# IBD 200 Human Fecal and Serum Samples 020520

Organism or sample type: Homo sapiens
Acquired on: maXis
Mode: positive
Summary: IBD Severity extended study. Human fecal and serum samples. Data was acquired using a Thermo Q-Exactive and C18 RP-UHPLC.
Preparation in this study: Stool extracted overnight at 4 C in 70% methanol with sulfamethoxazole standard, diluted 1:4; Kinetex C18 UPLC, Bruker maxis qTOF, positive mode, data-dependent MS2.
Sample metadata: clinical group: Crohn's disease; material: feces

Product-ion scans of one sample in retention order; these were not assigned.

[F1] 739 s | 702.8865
strong (>30%): 226.9503
medium (5-30%): 90.9763 158.9637 200.9505 227.9521 294.9323 362.9267
weak (<5%): 179.1042 216.9250 699.6309

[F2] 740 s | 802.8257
strong (>30%): 226.9518
medium (5-30%): 90.9776 123.0378 165.0501 181.0827 200.9527 362.9272 394.8842 430.9127 799.7662

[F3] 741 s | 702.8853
strong (>30%): 226.9502
medium (5-30%): 90.9763 123.0417 158.9650 200.9559 294.9377 362.9265 430.9166
weak (<5%): 181.0801 227.9494

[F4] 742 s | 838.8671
strong (>30%): 226.9503 362.9259 430.9102
medium (5-30%): 216.9196 227.9514 294.9369 309.1673 336.9254 404.9092 498.9025

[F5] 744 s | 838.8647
strong (>30%): 226.9500 362.9273 430.9116
medium (5-30%): 200.9465 216.9181 294.9404 347.8639 431.9163 498.8930 566.8917

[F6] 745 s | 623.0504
strong (>30%): 158.9635 216.9220 226.9498 540.0059
medium (5-30%): 90.9754 123.0406 295.1534 393.9671 477.9936 558.0172

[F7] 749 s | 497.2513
strong (>30%): 90.9767 158.9626 226.9508
medium (5-30%): 123.0404 177.0874 181.0837 193.0816 209.0772 267.1145 307.1477

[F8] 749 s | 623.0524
strong (>30%): 90.9751 216.9211 226.9498 540.0023 558.0173
medium (5-30%): 237.1104 331.9507 475.9964 477.9897 541.0084

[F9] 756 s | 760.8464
strong (>30%): 158.9643 216.9215 226.9513 352.8953
medium (5-30%): 90.9762 200.9522 218.9177 362.9268 420.8859 488.8671

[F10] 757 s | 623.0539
strong (>30%): 158.9621 200.9520 216.9225 226.9520 540.0048
medium (5-30%): 90.9774 123.0399 393.9787 477.9916 558.0145

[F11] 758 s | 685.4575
strong (>30%): 90.9767 123.0391 193.0831 216.9227 218.9162 226.9499 253.1005 295.1481 683.5789 683.6251

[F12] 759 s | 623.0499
strong (>30%): 158.9620 216.9220 226.9516 540.0063 558.0179
medium (5-30%): 200.9513 237.1077 352.8959 477.9891 541.0065

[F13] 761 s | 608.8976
strong (>30%): 200.9516
medium (5-30%): 123.0414 209.0772 336.9284 607.3358
weak (<5%): 158.9637 181.0793 211.0904 226.9490 309.1688

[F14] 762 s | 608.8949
strong (>30%): 200.9510
medium (5-30%): 90.9761 209.0778 226.9550 253.1020 336.9286 367.1693
weak (<5%): 121.0621 193.0820 249.1086

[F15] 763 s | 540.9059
strong (>30%): 200.9520
medium (5-30%): 64.9764 179.0658 181.0812 226.9510 237.1055 256.2610 293.1318 336.9254 351.1792

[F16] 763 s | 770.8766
strong (>30%): 226.9515 362.9241
medium (5-30%): 90.9775 123.0429 158.9625 200.9494 227.9544 294.9397 365.1984 430.9125

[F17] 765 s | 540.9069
strong (>30%): 200.9523
medium (5-30%): 163.0716 195.0970 237.1090 256.2649 279.1192 311.2928 336.9340 351.1684 539.2582

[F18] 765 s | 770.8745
strong (>30%): 226.9506 362.9249
medium (5-30%): 90.9749 158.9620 195.1010 200.9486 216.9254 237.1085 294.9358 430.9121

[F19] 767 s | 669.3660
strong (>30%): 200.9515 226.9517
medium (5-30%): 90.9779 123.0412 158.9629 181.0814 197.0782 295.1505 381.1897 394.8856

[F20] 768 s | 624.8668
strong (>30%): 622.0284
medium (5-30%): 216.9215 226.9502 540.0106 623.0363
weak (<5%): 218.9217 311.1469 475.9948 477.9865 558.0267

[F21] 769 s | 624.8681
strong (>30%): 622.0286
medium (5-30%): 226.9509 540.0045 623.0316
weak (<5%): 123.0406 158.9629 216.9230 218.9173 477.9922 558.0193

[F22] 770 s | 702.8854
strong (>30%): 226.9513
medium (5-30%): 90.9760 158.9632 227.9586 362.9244 430.9091
weak (<5%): 121.0620 123.0411 237.1145 699.6295

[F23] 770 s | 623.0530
strong (>30%): 158.9649 200.9530 216.9219 218.9179 226.9516 477.9854 540.0014 558.0165
medium (5-30%): 90.9764 455.9868

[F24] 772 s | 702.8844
strong (>30%): 226.9506
medium (5-30%): 123.0428 158.9631 200.9501 227.9534 294.9377 362.9251 430.9137
weak (<5%): 90.9770 226.9166

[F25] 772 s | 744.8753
strong (>30%): 200.9531 226.9520 336.9243
medium (5-30%): 83.0595 158.9623 254.1097 255.1223 404.9151 472.9066 741.6682

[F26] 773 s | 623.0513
strong (>30%): 158.9627 226.9509 540.0031 558.0170
medium (5-30%): 80.9475 90.9764 123.0418 216.9216 393.9685 455.9811

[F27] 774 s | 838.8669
strong (>30%): 226.9505 362.9263 430.9121
medium (5-30%): 294.9412 336.9299 431.9178 437.8700 498.8958 633.0103
weak (<5%): 368.8933

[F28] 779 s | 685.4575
strong (>30%): 123.0413 137.0575 216.9215 226.9508
medium (5-30%): 90.9776 158.9637 181.0822 195.0955 218.9180 683.6296

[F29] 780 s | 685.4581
strong (>30%): 90.9755 123.0423 158.9641 195.1020 200.9462 211.0917 216.9224 218.9216 226.9501 683.6231

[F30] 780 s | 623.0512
strong (>30%): 158.9625 200.9533 216.9220 226.9513 477.9896 540.0065
medium (5-30%): 90.9762 331.9530 541.0137 558.0126

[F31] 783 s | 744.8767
strong (>30%): 83.0607 200.9508 226.9521 336.9265
medium (5-30%): 90.9761 137.0593 158.9637 216.9223 404.9159 472.8985

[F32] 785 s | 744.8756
strong (>30%): 200.9516 226.9500 336.9259
medium (5-30%): 83.0596 123.0410 158.9638 341.0298 404.9117 472.8985 540.8900

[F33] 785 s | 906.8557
strong (>30%): 226.9504 362.9278 430.9144
medium (5-30%): 158.9625 294.9397 336.9277 498.9012 566.8845 704.8645 708.8415

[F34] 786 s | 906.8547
strong (>30%): 226.9511 362.9266 430.9142 498.8976
medium (5-30%): 227.9503 336.9364 431.9191 447.9027 566.8909 634.8770

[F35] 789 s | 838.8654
strong (>30%): 226.9498 362.9256 430.9130
medium (5-30%): 158.9629 294.9372 363.9273 431.9114 498.9009 566.8868
weak (<5%): 227.9554

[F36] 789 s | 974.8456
strong (>30%): 226.9500 362.9266 430.9126 498.8980 566.8920
medium (5-30%): 158.9637 294.9381 634.8760 702.8631 770.8485

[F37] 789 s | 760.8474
strong (>30%): 226.9508 362.9263
medium (5-30%): 158.9644 200.9516 216.9225 284.9148 352.8983 420.8842 430.9139 488.8716

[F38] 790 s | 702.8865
strong (>30%): 226.9515
medium (5-30%): 90.9762 158.9640 362.9254 430.9157
weak (<5%): 227.9538 294.9391

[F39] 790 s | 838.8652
strong (>30%): 226.9517 362.9255 430.9135
medium (5-30%): 158.9628 227.9537 294.9377 431.9136 498.9010 566.8873 634.8738

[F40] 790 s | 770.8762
strong (>30%): 226.9508 362.9261
medium (5-30%): 90.9772 158.9631 227.9521 294.9366 430.9123
weak (<5%): 228.9549 431.9192 498.9000

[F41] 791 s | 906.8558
strong (>30%): 226.9505 362.9265 430.9133 498.9004 566.8854
medium (5-30%): 158.9637 294.9391 431.9140 634.8752 702.8602

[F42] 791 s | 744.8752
strong (>30%): 200.9518 336.9278 404.9128
medium (5-30%): 83.0598 90.9766 158.9640 226.9505 237.1090 268.9364 472.8978

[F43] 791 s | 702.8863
strong (>30%): 226.9515
medium (5-30%): 90.9761 158.9628 294.9365 362.9251 430.9124
weak (<5%): 200.9534 227.9554

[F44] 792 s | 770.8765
strong (>30%): 226.9508 362.9256
medium (5-30%): 158.9626 294.9359 430.9132 498.9050
weak (<5%): 90.9769 336.9276 431.9195

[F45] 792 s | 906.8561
strong (>30%): 226.9513 362.9266 430.9125 498.9028
medium (5-30%): 90.9770 158.9628 294.9395 431.9140 566.8854 634.8794

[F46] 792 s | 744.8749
strong (>30%): 200.9509 336.9268 404.9124
medium (5-30%): 158.9632 226.9507 472.9010 540.8875
weak (<5%): 201.9549 268.9461 378.9131

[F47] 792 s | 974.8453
strong (>30%): 226.9502 362.9273 430.9145 498.8978 566.8874 634.8757
medium (5-30%): 158.9629 702.8574 770.8403 838.8430

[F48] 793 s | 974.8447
strong (>30%): 226.9501 362.9257 430.9133 566.8862
medium (5-30%): 158.9637 498.9020 634.8779 702.8607 703.8711 770.8521

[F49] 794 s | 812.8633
strong (>30%): 200.9516 226.9496 336.9249 404.9121 472.9046
medium (5-30%): 268.9362 362.9343 430.9101 446.9100 541.8891

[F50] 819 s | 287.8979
strong (>30%): 84.9594
medium (5-30%): 127.8846 128.8717 139.0074 164.9155 180.9211 190.8730 200.8663 204.8887 222.9053

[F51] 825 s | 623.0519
strong (>30%): 477.9899 540.0066
medium (5-30%): 351.9590 393.9709 413.9768 415.9740 455.9887 475.9941 541.0099 558.0166

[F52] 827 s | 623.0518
strong (>30%): 477.9892 540.0055 558.0161
medium (5-30%): 331.9523 393.9702 413.9777 415.9710 455.9886 475.9927 541.0073
